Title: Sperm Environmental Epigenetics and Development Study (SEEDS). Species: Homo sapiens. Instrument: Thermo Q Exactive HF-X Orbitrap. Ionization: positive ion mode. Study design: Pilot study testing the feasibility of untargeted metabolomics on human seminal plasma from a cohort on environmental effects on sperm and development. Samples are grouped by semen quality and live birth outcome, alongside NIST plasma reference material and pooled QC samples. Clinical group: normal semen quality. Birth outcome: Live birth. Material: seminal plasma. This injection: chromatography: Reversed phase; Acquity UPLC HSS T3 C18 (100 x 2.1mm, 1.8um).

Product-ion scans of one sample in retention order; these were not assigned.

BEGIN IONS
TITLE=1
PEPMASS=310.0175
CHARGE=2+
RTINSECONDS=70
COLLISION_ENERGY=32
72.081 45
84.081 46
118.086 100
129.019 8
129.103 18
181.996 26
191.003 20
213.509 10
214.005 34
293.147 9
END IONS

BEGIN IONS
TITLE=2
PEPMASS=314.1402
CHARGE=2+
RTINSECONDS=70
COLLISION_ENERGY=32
84.081 100
88.039 43
106.050 49
110.071 72
129.102 79
136.087 82
164.082 38
221.103 62
248.629 37
292.146 96
END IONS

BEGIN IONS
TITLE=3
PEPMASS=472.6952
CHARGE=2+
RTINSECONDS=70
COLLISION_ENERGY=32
70.065 9
112.087 7
166.114 6
175.119 13
408.701 34
409.202 11
414.701 14
415.199 6
423.707 100
424.208 32
END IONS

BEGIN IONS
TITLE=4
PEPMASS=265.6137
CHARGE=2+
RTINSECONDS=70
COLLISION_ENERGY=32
74.060 100
84.044 27
90.948 31
130.979 36
132.958 31
160.953 35
202.964 31
243.642 24
246.953 32
247.083 27
END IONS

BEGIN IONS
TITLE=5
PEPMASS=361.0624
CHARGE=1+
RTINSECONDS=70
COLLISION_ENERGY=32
126.030 1
141.041 3
152.009 2
169.036 100
END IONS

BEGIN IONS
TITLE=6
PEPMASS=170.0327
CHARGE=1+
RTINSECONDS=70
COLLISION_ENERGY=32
98.035 6
99.038 5
126.030 7
127.033 26
141.041 22
142.043 100
152.006 6
153.012 53
END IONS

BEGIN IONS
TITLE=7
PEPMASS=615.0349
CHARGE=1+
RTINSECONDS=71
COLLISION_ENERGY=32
98.975 30
124.991 99
143.002 61
186.992 62
205.002 60
248.991 89
267.002 34
317.018 28
404.997 84
423.008 100
END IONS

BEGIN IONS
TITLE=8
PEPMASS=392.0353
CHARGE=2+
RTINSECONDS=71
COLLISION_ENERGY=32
87.945 12
88.953 11
143.971 16
149.024 26
159.966 26
169.036 34
180.000 26
189.005 27
212.008 100
212.508 11
END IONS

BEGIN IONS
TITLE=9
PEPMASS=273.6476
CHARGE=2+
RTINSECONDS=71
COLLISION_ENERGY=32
72.081 34
84.081 29
88.040 25
121.029 27
129.102 67
167.035 24
187.108 100
240.134 22
314.183 24
315.167 42
END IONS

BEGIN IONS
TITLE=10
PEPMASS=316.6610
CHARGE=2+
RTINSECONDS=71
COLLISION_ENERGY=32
60.045 75
70.065 22
84.081 100
110.072 54
129.103 19
136.076 36
308.148 34
316.663 30
394.691 55
395.191 23
END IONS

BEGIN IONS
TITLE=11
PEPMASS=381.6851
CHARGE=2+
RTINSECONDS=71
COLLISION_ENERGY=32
74.060 52
84.044 68
84.081 45
129.103 78
140.072 36
203.102 73
231.098 41
240.135 35
244.082 40
262.092 100
END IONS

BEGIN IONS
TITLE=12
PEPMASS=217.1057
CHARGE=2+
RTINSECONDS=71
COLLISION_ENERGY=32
70.065 15
84.045 100
84.081 29
102.055 15
106.050 15
116.071 23
175.120 20
198.979 35
286.150 40
304.166 17
END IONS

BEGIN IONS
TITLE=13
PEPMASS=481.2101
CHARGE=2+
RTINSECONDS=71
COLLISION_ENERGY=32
84.045 24
84.081 44
110.071 85
129.104 23
133.062 17
167.092 16
195.088 24
226.083 22
472.205 23
481.212 100
END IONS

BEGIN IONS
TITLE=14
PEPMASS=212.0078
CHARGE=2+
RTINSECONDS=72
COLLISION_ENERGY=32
101.997 28
125.000 43
134.005 55
135.002 56
140.986 25
144.007 41
147.992 70
156.997 88
158.995 34
180.000 100
END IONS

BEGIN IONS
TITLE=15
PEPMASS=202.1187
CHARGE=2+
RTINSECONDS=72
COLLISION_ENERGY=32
70.065 24
72.081 100
84.044 29
102.055 15
130.050 26
156.066 25
175.119 18
184.061 14
239.151 16
304.161 69
END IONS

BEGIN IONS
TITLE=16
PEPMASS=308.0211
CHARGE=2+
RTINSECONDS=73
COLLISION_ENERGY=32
129.018 17
135.002 14
144.008 15
147.992 20
156.994 17
180.000 81
181.997 18
189.005 58
212.008 100
212.510 12
END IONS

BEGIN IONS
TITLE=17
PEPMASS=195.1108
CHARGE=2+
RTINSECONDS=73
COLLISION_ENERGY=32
70.065 9
72.081 13
88.039 18
110.024 8
116.071 10
127.087 27
152.071 33
175.119 100
187.108 13
274.187 11
END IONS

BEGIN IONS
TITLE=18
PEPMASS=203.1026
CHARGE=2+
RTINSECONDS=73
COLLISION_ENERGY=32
84.044 82
84.081 27
100.039 34
112.112 59
126.055 44
129.139 100
138.055 69
142.051 31
144.066 25
171.587 25
END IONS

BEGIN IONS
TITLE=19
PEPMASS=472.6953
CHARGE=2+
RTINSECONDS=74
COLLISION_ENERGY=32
70.066 8
110.071 8
175.120 11
280.090 54
408.702 35
409.204 9
414.702 14
423.707 100
424.208 34
472.696 6
END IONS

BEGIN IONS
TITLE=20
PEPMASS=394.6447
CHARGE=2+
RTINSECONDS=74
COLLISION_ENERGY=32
60.045 63
89.940 64
131.951 66
132.959 39
143.950 59
145.966 71
161.961 89
173.961 50
187.940 74
345.656 100
END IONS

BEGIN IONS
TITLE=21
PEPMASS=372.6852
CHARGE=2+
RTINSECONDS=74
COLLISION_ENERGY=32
84.044 21
84.081 16
88.039 6
129.102 17
147.113 5
181.061 10
240.135 7
259.656 6
372.685 100
404.260 6
END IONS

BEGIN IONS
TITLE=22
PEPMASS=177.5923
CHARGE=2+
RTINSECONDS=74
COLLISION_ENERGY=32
55.055 21
60.056 23
70.065 30
98.024 37
110.024 64
116.071 28
131.023 15
141.007 18
152.071 77
175.119 100
END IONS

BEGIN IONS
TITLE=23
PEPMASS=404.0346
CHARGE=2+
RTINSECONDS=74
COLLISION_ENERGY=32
129.019 10
144.008 7
147.029 7
156.993 8
167.011 6
180.000 34
181.997 6
189.005 32
212.008 100
212.510 11
END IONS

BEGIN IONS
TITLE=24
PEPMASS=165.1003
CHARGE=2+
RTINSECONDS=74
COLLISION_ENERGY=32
60.056 20
70.065 34
72.081 24
82.065 19
85.040 31
99.092 70
116.071 28
127.087 44
129.018 100
175.119 74
END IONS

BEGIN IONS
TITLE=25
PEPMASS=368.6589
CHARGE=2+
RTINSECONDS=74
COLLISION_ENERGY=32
60.045 100
84.081 22
105.066 37
129.102 24
175.119 36
203.067 21
304.166 32
307.623 19
433.205 33
534.254 22
END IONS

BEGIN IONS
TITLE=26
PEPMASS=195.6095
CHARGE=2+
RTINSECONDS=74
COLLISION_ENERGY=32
72.081 11
88.039 20
110.023 10
116.071 9
127.087 25
152.070 28
158.093 8
175.119 100
187.108 12
274.188 9
END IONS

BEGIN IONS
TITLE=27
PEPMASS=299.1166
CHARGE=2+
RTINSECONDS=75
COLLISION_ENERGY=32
110.071 28
140.034 8
156.077 16
265.020 17
267.006 11
267.109 10
281.051 100
283.034 44
285.026 14
301.060 91
END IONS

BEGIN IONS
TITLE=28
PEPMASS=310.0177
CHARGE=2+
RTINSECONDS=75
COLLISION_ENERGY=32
72.081 39
84.081 24
118.086 100
129.018 13
130.086 17
158.994 14
181.996 45
191.002 36
213.510 15
214.004 65
END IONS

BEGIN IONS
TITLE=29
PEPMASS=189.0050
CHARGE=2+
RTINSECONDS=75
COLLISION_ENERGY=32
101.997 31
111.005 24
116.071 15
117.074 14
118.075 32
134.005 22
139.003 100
147.992 31
157.013 29
158.996 16
END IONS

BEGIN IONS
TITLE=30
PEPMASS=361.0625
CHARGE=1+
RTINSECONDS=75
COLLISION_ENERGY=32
110.072 8
124.992 6
143.002 6
168.983 4
169.036 100
169.069 5
186.991 17
205.000 10
215.017 11
223.014 5
END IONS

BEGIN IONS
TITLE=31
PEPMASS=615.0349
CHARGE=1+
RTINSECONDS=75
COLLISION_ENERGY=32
98.976 31
124.991 99
143.002 62
186.991 58
205.002 51
248.992 88
267.004 30
317.016 29
404.997 88
423.008 100
END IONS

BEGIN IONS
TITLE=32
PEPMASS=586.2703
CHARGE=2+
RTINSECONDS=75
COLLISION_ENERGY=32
84.081 11
105.066 30
110.071 22
129.102 23
181.060 9
216.098 24
218.150 9
577.764 8
586.271 100
956.439 7
END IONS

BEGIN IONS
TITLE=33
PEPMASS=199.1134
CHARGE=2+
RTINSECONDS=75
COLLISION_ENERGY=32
86.096 59
110.071 19
135.026 34
153.037 15
156.077 14
157.072 31
181.072 100
248.114 13
249.098 24
267.107 15
END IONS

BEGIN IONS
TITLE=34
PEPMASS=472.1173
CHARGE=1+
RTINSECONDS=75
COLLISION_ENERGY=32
70.065 3
110.072 6
123.054 3
235.071 3
263.065 5
280.018 3
280.090 100
408.700 10
414.704 3
423.708 20
END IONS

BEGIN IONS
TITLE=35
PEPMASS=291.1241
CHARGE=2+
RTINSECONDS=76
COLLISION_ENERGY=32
88.039 54
129.018 100
130.050 35
134.045 94
139.003 38
147.029 63
157.013 48
158.045 30
175.024 66
175.119 17
END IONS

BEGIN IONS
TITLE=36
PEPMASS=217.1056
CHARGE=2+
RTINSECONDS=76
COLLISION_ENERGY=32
84.045 100
84.081 20
100.921 12
116.070 12
175.121 23
198.980 51
199.098 18
224.920 12
286.154 37
304.164 18
END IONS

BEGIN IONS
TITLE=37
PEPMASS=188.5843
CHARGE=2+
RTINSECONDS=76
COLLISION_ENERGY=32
70.065 6
71.069 5
101.997 5
111.006 4
116.071 67
117.074 100
118.075 8
139.002 15
147.992 6
156.078 3
END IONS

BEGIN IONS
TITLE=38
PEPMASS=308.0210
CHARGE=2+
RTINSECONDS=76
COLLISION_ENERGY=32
129.018 19
135.002 18
144.007 14
147.992 19
156.993 13
167.011 14
180.000 94
181.997 19
189.005 60
212.008 100
END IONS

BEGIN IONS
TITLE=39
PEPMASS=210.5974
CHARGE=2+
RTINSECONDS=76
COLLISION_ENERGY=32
56.050 29
58.065 10
74.060 51
84.044 18
110.071 48
136.077 10
156.077 100
299.114 7
301.130 18
319.140 19
END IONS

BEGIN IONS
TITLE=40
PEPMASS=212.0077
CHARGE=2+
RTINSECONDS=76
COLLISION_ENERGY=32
101.997 25
125.001 38
134.005 49
135.002 52
144.008 38
147.992 59
156.997 79
158.995 36
166.086 32
180.000 100
END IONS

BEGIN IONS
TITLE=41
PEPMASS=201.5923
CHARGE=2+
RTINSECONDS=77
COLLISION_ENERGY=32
56.050 47
58.065 23
84.045 25
110.072 66
136.075 13
156.077 100
184.133 9
299.112 13
301.129 13
319.139 9
END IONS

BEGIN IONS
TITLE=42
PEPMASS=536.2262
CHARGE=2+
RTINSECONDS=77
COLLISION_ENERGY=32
110.071 22
159.076 17
175.119 10
328.659 8
404.227 10
443.194 8
519.252 12
527.716 11
536.227 100
656.313 9
END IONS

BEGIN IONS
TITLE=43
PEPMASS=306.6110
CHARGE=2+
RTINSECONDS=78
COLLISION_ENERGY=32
56.050 25
74.060 61
84.044 30
110.071 34
156.077 70
201.592 68
210.598 100
243.095 29
287.957 86
319.141 76
END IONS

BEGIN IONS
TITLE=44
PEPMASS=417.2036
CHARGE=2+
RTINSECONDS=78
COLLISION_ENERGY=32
84.044 48
84.081 26
102.055 32
129.102 59
130.050 34
140.071 35
147.077 38
185.092 24
408.199 100
408.699 40
END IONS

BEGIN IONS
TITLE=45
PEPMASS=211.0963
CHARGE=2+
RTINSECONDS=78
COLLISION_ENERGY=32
56.050 29
58.065 9
74.060 45
84.045 17
110.071 45
136.075 12
156.077 100
273.134 6
301.128 16
319.140 16
END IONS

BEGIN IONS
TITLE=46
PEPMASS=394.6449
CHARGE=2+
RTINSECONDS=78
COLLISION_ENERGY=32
60.045 52
84.045 12
137.046 13
171.075 12
175.119 20
304.161 19
345.657 100
346.158 24
433.204 15
631.272 21
END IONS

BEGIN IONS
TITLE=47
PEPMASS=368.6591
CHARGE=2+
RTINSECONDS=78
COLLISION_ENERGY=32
60.045 100
105.066 30
118.086 22
175.120 41
203.066 28
304.165 56
307.625 31
359.658 26
433.204 44
534.249 32
END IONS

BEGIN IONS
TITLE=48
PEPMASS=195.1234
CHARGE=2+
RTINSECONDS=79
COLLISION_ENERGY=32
69.070 11
84.045 13
84.081 27
86.096 100
125.071 8
129.102 49
130.086 20
147.113 15
175.119 12
258.145 30
END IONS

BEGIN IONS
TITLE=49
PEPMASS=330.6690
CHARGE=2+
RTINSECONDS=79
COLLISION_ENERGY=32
72.081 59
84.081 32
87.055 50
88.039 62
129.102 100
209.092 44
226.119 25
239.150 27
240.134 39
373.172 48
END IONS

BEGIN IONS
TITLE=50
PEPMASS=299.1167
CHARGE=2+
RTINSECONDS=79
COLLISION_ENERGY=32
73.047 6
84.044 5
110.071 18
156.077 10
265.020 17
267.007 11
281.051 100
283.034 42
285.027 16
301.060 93
END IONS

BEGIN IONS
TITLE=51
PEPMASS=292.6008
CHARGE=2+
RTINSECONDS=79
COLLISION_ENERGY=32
72.937 46
90.948 54
102.948 40
130.979 52
132.958 77
158.974 39
160.953 62
202.964 84
246.953 67
264.965 100
END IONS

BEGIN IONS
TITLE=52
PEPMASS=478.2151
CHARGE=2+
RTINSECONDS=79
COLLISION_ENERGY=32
110.072 34
207.125 19
236.067 17
385.699 16
398.706 9
447.216 18
447.716 8
456.221 100
456.721 33
633.333 12
END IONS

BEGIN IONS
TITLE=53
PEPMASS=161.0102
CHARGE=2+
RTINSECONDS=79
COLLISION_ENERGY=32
56.965 16
84.960 100
97.028 19
113.023 40
124.990 21
132.959 16
133.017 21
143.001 35
146.994 23
161.011 68
END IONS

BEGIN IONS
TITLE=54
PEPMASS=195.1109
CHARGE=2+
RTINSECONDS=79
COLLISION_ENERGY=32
69.070 12
84.044 10
84.081 29
86.097 100
129.102 48
130.086 19
147.113 15
175.119 10
240.135 7
258.145 33
END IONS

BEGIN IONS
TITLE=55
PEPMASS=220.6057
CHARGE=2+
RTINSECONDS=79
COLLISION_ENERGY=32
83.060 4
110.072 100
120.081 4
156.077 31
197.603 23
198.104 5
220.606 15
257.140 11
285.134 7
303.145 7
END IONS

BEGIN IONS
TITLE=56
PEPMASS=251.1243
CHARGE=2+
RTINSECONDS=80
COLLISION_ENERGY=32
70.065 100
88.039 16
116.071 42
233.016 23
255.108 26
272.135 24
315.178 8
358.186 8
386.178 21
387.163 31
END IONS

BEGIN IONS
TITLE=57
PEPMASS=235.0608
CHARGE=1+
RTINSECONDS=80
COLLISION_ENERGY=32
217.050 4
235.061 100
END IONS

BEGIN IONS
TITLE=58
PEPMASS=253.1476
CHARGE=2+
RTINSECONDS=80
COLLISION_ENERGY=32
72.081 100
86.096 32
110.071 75
156.077 77
166.061 13
185.165 21
195.088 17
235.120 17
251.151 22
275.125 40
END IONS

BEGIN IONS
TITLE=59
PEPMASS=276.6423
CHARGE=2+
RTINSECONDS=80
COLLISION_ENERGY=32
84.044 100
84.081 34
102.055 27
124.991 24
129.102 37
130.050 79
143.002 25
148.060 48
241.081 64
259.092 83
END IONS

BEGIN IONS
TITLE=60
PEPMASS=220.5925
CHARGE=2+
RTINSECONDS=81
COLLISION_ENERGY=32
83.060 4
110.072 100
120.081 4
156.077 31
197.603 25
198.105 4
212.118 4
257.140 11
285.135 6
303.146 7
END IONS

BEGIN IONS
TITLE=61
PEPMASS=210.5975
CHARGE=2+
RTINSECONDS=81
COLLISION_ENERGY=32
56.050 28
74.060 48
84.044 25
110.071 46
144.998 32
156.077 100
164.071 79
196.008 18
301.129 19
319.137 17
END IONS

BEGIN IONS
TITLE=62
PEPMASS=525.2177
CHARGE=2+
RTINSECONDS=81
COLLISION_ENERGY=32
84.081 18
110.072 37
129.102 20
159.077 22
195.087 13
270.108 9
429.696 11
494.218 10
503.223 100
503.724 48
END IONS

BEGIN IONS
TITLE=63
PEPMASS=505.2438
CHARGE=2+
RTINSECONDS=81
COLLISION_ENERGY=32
84.045 6
110.072 17
129.102 6
159.077 17
270.109 6
404.215 7
431.274 8
483.250 100
483.751 39
568.332 8
END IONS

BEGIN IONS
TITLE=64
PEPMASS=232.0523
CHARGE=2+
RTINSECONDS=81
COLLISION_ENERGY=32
126.017 24
134.977 22
159.047 70
167.996 24
177.059 29
184.014 21
186.006 39
205.037 97
214.042 100
251.026 59
END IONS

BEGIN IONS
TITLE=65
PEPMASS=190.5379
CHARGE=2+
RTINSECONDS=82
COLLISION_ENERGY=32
84.044 59
126.017 24
130.050 100
135.023 15
158.981 10
159.047 78
176.990 15
177.058 18
233.015 43
251.026 73
END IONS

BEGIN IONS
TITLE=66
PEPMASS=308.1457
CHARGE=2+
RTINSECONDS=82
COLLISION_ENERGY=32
70.065 100
87.055 29
88.039 27
116.071 56
130.050 20
161.045 26
179.056 21
289.991 13
501.221 16
511.228 11
END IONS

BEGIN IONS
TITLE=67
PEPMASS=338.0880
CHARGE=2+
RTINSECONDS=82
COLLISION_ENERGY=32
84.045 25
110.072 57
114.056 24
159.047 30
205.037 39
214.041 93
223.047 100
232.053 44
264.061 20
322.837 22
END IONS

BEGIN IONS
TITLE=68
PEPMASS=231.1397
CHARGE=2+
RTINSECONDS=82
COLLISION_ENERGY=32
60.045 29
106.050 64
159.047 82
177.059 34
205.037 98
209.092 33
214.042 100
233.016 39
251.026 58
280.165 26
END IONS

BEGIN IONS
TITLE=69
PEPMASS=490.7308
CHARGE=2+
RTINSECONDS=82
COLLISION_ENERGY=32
84.044 13
84.081 7
101.071 9
110.071 27
232.140 12
360.239 9
369.195 11
426.685 10
490.731 100
497.295 8
END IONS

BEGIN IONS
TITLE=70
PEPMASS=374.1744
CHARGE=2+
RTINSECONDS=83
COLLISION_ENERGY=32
84.045 30
84.081 39
110.071 38
129.103 68
130.050 47
136.076 87
147.077 63
195.088 46
365.662 20
374.175 100
END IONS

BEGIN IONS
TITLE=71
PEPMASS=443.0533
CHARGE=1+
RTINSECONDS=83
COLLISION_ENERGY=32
215.005 13
233.015 46
248.988 7
251.026 100
266.997 7
269.036 26
351.000 7
407.028 34
425.036 30
443.053 10
END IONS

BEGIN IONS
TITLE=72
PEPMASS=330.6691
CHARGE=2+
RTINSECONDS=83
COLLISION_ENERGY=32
72.081 45
84.044 17
84.081 16
88.039 12
110.071 16
118.086 100
129.103 24
161.961 16
166.072 44
214.989 10
END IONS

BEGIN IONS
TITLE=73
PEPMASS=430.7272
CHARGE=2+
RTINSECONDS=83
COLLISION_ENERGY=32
84.045 11
84.081 48
129.102 100
141.066 15
159.076 18
187.108 13
204.135 16
240.135 16
337.694 10
430.728 86
END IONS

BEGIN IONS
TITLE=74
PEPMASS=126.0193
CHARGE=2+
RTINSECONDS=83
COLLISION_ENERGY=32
80.050 16
84.044 100
98.060 17
104.993 33
108.044 45
109.027 12
113.998 46
126.018 16
152.953 10
170.962 9
END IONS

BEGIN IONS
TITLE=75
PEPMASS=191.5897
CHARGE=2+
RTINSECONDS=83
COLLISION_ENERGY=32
70.065 12
84.044 15
130.050 16
131.017 12
137.071 23
144.959 10
145.967 11
159.047 100
160.049 12
177.057 21
END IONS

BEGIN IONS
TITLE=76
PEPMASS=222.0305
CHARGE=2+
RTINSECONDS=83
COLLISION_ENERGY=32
126.017 94
126.055 67
135.022 78
138.055 100
144.066 36
168.066 35
181.017 23
186.076 28
204.086 32
225.043 24
END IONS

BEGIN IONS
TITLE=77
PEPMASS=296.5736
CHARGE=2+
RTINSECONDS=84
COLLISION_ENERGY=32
214.041 6
215.004 6
223.046 5
233.015 24
251.026 48
265.020 8
269.037 12
281.051 29
283.030 11
299.062 100
END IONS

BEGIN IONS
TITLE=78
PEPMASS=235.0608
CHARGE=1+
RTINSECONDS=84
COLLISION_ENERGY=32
58.762 1
217.050 3
235.061 100
END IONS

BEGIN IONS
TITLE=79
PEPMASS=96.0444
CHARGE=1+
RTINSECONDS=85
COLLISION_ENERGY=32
79.042 20
96.044 100
END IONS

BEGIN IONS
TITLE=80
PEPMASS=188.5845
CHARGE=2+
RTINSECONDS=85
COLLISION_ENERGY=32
110.072 45
116.071 64
117.074 100
119.049 10
122.072 18
136.076 68
150.066 10
167.093 25
178.062 19
195.088 23
END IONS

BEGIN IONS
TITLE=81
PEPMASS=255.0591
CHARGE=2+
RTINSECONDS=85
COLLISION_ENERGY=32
84.044 30
123.067 8
130.050 100
190.538 8
209.028 10
210.025 8
233.015 31
251.026 69
252.028 7
269.036 16
END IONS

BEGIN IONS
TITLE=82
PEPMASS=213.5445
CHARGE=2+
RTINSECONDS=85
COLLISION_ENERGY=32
84.044 19
84.960 34
110.071 35
121.992 16
130.050 29
140.002 88
158.012 31
167.997 32
186.008 100
204.018 63
END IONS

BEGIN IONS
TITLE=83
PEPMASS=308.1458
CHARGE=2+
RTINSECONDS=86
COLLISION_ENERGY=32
70.065 100
87.055 27
88.039 29
112.087 10
116.071 64
352.127 9
386.201 11
500.220 10
501.214 20
511.224 11
END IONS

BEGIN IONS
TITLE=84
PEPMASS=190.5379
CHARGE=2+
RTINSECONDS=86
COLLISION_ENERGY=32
61.040 15
84.045 47
98.097 17
130.050 100
144.102 86
144.959 19
159.047 33
162.969 17
233.016 22
251.026 45
END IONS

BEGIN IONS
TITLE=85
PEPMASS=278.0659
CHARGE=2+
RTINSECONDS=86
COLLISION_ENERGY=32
70.065 12
84.045 30
116.070 7
130.050 100
140.002 13
167.997 14
186.007 20
269.042 9
297.039 27
315.050 30
END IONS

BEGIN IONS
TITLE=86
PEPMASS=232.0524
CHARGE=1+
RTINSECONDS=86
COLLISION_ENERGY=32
84.960 26
121.991 12
140.002 56
157.975 20
158.013 12
167.997 38
186.007 100
204.019 44
214.002 10
221.991 13
END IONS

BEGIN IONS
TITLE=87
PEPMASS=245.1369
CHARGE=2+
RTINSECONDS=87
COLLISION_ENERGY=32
70.065 15
72.081 39
84.044 29
104.107 14
116.071 67
129.102 28
209.093 15
213.621 18
227.104 100
355.161 19
END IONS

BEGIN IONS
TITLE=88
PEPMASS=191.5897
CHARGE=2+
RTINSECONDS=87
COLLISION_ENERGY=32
127.956 40
137.071 42
139.003 42
144.959 80
145.967 75
146.027 40
157.013 52
159.047 42
162.969 70
177.957 100
END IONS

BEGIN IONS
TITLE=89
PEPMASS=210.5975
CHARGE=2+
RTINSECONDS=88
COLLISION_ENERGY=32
74.060 16
110.071 14
136.076 9
144.998 20
156.077 32
164.071 100
182.081 18
192.066 17
192.103 14
196.008 10
END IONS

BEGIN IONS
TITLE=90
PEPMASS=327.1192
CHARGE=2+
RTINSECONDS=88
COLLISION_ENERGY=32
70.066 36
84.045 46
88.040 30
110.072 62
252.088 31
254.125 49
269.046 43
318.115 100
318.615 28
327.118 94
END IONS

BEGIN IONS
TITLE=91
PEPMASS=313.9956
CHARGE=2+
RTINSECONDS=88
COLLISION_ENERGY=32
88.040 29
110.072 33
155.974 99
165.054 38
173.986 33
201.980 80
219.991 83
236.091 31
250.109 33
296.114 100
END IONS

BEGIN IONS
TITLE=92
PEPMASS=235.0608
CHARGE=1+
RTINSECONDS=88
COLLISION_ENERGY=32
58.762 1
97.213 1
217.051 3
235.061 100
END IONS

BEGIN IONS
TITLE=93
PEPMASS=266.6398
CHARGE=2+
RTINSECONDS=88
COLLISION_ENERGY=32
55.055 11
70.065 12
72.081 100
84.044 21
102.055 20
130.050 12
239.151 31
256.176 12
415.193 13
433.204 45
END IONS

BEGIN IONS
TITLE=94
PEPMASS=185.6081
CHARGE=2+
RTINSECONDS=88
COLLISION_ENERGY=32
56.050 25
58.066 9
74.060 35
84.044 20
110.072 35
126.055 17
138.055 13
156.077 100
251.151 9
269.161 17
END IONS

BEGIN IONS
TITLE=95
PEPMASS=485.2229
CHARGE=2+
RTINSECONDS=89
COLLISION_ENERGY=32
110.071 39
207.124 22
236.066 14
392.707 20
405.714 8
454.224 17
454.722 10
463.228 100
463.728 38
647.353 11
END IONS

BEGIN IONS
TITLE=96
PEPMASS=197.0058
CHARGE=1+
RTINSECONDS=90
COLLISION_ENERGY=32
130.982 100
END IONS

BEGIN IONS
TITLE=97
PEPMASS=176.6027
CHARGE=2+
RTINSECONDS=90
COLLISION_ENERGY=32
56.050 26
58.065 12
78.985 23
84.045 12
96.996 28
110.072 39
135.011 45
156.077 66
159.047 100
249.134 12
END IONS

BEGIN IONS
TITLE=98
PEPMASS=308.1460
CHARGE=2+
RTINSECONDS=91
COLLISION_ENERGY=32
70.029 22
70.065 100
87.055 48
88.039 26
116.071 58
185.056 24
386.214 49
441.186 13
442.170 16
501.238 23
END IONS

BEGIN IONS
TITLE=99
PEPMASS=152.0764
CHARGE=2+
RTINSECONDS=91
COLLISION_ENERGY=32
95.060 6
103.054 12
110.036 46
110.071 78
120.081 100
121.084 7
122.558 24
136.014 30
154.025 42
156.077 44
END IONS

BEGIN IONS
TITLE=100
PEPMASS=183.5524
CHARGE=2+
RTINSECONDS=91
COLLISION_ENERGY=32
58.065 19
107.049 14
136.076 100
137.079 14
142.019 18
152.037 14
161.042 23
174.549 15
183.553 20
203.034 47
END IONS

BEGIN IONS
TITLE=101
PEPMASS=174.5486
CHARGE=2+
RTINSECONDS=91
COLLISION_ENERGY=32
60.056 59
70.065 76
84.960 73
100.991 73
116.070 100
130.098 39
139.003 70
146.996 49
160.013 39
165.007 64
END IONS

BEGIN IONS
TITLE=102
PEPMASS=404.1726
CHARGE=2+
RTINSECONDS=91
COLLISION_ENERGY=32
70.065 9
84.044 12
84.081 8
110.071 100
156.077 23
185.091 13
209.140 16
237.135 10
375.998 11
404.174 30
END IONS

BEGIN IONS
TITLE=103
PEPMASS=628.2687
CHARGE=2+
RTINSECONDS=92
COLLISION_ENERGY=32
110.071 16
185.092 18
213.088 8
253.093 6
535.750 5
597.267 9
597.765 8
606.275 100
606.771 44
628.269 11
END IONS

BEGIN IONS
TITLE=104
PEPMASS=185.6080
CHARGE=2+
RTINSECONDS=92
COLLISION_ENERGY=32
56.050 15
74.060 18
84.044 36
98.060 13
110.072 23
126.055 100
138.055 74
144.066 47
156.077 52
168.064 30
END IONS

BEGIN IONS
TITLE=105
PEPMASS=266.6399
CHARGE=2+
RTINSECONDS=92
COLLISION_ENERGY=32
70.065 36
72.081 99
84.044 92
102.055 28
110.072 100
156.077 53
183.113 87
238.039 42
276.629 44
285.634 41
END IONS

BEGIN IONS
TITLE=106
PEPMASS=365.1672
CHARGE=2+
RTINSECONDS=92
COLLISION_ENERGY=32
70.065 100
87.055 46
88.039 21
98.024 12
116.071 72
184.072 12
348.140 20
386.216 11
501.238 21
615.261 12
END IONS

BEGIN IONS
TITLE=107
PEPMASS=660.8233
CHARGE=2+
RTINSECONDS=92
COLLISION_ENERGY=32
105.066 21
129.102 27
130.050 6
147.077 8
181.061 7
186.124 7
199.071 6
216.098 20
234.108 11
660.824 100
END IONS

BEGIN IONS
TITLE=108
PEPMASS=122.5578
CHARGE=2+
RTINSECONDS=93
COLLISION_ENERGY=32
53.039 8
95.049 100
END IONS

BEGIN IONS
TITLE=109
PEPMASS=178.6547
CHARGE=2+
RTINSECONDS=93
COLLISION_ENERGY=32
72.937 22
90.948 21
98.096 31
105.935 31
112.112 56
118.943 34
119.049 100
129.139 25
144.102 65
147.044 82
END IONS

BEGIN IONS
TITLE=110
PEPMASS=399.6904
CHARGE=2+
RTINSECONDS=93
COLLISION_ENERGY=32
84.044 12
102.055 12
110.071 79
156.077 55
183.114 18
201.124 11
335.170 11
390.685 41
391.185 15
399.691 100
END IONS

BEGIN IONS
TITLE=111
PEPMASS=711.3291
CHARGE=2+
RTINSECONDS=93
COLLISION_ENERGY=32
110.071 39
164.118 11
209.140 24
237.135 12
518.309 5
647.278 5
702.328 5
711.332 100
770.393 6
1185.534 8
END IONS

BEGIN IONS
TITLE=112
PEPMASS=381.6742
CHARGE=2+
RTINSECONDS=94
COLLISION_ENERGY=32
84.044 27
102.055 25
110.071 34
136.076 56
167.093 14
195.088 21
247.107 34
276.158 15
372.669 100
373.169 28
END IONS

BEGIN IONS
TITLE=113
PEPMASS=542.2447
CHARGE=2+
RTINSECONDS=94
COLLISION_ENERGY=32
110.071 29
113.071 7
392.706 10
456.199 7
511.248 9
511.737 11
520.250 100
520.750 42
532.318 6
647.347 8
END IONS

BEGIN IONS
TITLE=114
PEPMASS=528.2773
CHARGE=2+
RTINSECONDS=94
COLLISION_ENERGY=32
84.081 23
110.072 27
129.103 76
147.078 13
195.087 14
234.108 16
519.271 64
519.773 31
528.281 100
556.291 20
END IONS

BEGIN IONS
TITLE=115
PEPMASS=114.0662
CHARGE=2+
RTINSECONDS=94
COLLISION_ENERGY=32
55.018 2
68.050 8
70.065 2
72.044 2
82.029 3
86.060 4
86.071 11
87.007 2
87.044 3
114.066 100
END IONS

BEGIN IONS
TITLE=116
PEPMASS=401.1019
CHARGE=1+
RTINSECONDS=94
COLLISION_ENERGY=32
56.965 12
147.983 11
165.994 20
184.005 9
192.033 13
220.028 18
238.039 100
256.049 48
356.082 8
401.102 91
END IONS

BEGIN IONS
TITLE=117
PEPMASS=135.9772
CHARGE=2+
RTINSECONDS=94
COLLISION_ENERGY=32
91.054 100
107.049 3
109.065 3
118.065 6
119.049 79
215.565 1
END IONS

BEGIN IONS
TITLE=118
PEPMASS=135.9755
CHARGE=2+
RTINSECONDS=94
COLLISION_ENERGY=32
91.054 100
107.049 2
109.065 3
118.065 5
119.049 76
END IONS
